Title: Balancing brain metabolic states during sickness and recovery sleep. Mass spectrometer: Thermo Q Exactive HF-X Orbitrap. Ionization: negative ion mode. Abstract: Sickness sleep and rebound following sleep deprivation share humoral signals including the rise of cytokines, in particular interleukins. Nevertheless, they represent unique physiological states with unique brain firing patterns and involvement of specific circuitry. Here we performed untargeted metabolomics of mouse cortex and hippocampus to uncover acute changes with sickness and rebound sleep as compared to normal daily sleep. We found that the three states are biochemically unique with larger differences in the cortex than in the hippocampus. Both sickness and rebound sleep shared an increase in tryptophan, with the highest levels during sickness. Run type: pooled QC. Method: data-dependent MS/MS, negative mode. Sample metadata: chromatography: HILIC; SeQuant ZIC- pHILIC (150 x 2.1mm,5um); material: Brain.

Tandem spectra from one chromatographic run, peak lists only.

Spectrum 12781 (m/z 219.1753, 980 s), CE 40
205.1233:32 148.0531:7 72.9697:36 60.9929:4 59.9851:37 56.9955:100

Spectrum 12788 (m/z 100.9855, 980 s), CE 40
97.0644:14 87.9535:15 60.9928:45 56.9956:100

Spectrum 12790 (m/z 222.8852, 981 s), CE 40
222.8853:100 206.9977:3 149.0089:5 74.9905:9 74.9675:10 72.9696:17 60.9925:3 59.9851:23 56.9955:74

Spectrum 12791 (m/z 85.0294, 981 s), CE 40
85.0294:100 57.0344:10

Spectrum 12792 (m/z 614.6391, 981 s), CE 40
514.6839:78 394.2639:25 318.1706:24 304.2737:34 269.8802:24 238.8594:64 236.8616:100 230.2832:56 215.0624:22 72.9696:46 61.0282:21

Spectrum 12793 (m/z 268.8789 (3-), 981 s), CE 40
268.8785:4 250.8690:10 78.9590:100 76.9798:12

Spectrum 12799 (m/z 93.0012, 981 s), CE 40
93.0014:45 76.9876:62 74.9907:100 73.0113:52 65.0394:29

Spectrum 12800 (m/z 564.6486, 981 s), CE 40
564.6484:8 76.9797:100 62.9641:7

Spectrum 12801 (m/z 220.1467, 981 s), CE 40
220.1466:100 205.1234:28 148.0526:5 72.9696:30 59.9850:25 56.9955:74

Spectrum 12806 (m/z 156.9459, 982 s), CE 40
156.9460:93 78.9590:100

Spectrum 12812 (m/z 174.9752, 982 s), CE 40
156.9460:100 78.9590:40

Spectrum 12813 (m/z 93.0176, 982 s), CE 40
76.9876:52 74.9907:100 73.0115:43 65.0394:28
